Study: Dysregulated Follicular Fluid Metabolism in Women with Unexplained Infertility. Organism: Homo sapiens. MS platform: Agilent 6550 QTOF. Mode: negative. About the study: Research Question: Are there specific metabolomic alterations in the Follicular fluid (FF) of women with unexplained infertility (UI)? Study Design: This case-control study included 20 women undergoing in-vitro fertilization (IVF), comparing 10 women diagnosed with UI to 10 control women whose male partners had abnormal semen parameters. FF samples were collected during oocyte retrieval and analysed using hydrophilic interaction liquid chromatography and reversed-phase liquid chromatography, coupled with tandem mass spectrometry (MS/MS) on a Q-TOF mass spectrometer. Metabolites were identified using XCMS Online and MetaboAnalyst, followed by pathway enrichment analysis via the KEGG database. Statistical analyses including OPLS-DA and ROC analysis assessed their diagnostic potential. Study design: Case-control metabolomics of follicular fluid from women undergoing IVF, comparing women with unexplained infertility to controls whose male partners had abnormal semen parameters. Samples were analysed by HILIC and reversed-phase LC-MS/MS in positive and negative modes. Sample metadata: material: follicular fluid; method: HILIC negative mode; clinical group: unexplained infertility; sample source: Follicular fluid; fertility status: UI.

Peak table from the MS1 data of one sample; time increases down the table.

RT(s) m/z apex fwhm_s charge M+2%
1224 268.8012 2.7e2 14 - -
1225 145.8815 3.3e2 11 - -
1226 249.0374 5.3e2 54 - -
1226 134.9875 5.2e2 6 - -
1226 156.9553 3.6e2 11 - -
1227 228.9611 4.7e2 8 - -
1227 265.8488 4.6e2 17 - -
1228 130.9658 4.3e2 29 - -
1229 131.8898 5.1e2 9 - -
1229 158.9211 4.6e2 12 - -
1229 127.0025 3.0e2 9 - -
1230 148.9502 5.8e2 26 - -
1230 150.8869 4.9e2 68 - -
1230 172.8907 4.4e2 10 - -
1230 315.8330 4.3e2 31 - -
1231 136.9159 5.0e2 32 - -
1231 185.8766 3.5e2 11 - -
1233 215.8688 1.0e3 9 - -
1233 317.0978 6.0e2 46 - -
1233 230.9560 5.1e2 19 - -
1233 134.8936 4.9e2 25 - -
1234 187.8735 5.8e2 46 - -
1234 181.8374 4.6e2 21 - -
1235 154.9583 5.7e2 18 - -
1236 230.8485 8.1e2 66 - -
1236 110.9077 6.6e2 81 - -
1236 314.8801 5.3e2 85 - -
1236 248.9740 3.3e2 8 - -
1237 317.0553 6.5e2 11 - -
1237 190.8547 3.4e2 5 - -
1238 121.0286 4.0e2 17 - -
1238 202.8290 3.5e2 11 - -
1238 163.0043 3.3e2 9 - -
1239 206.9714 5.2e2 28 - -
1240 203.0817 7.9e2 21 - -
1240 265.8474 5.0e2 12 - -
1240 182.9871 3.4e2 5 - -
1241 256.9546 5.9e2 43 - -
1241 158.9178 3.4e2 9 - -
1242 246.9262 6.4e2 58 - -
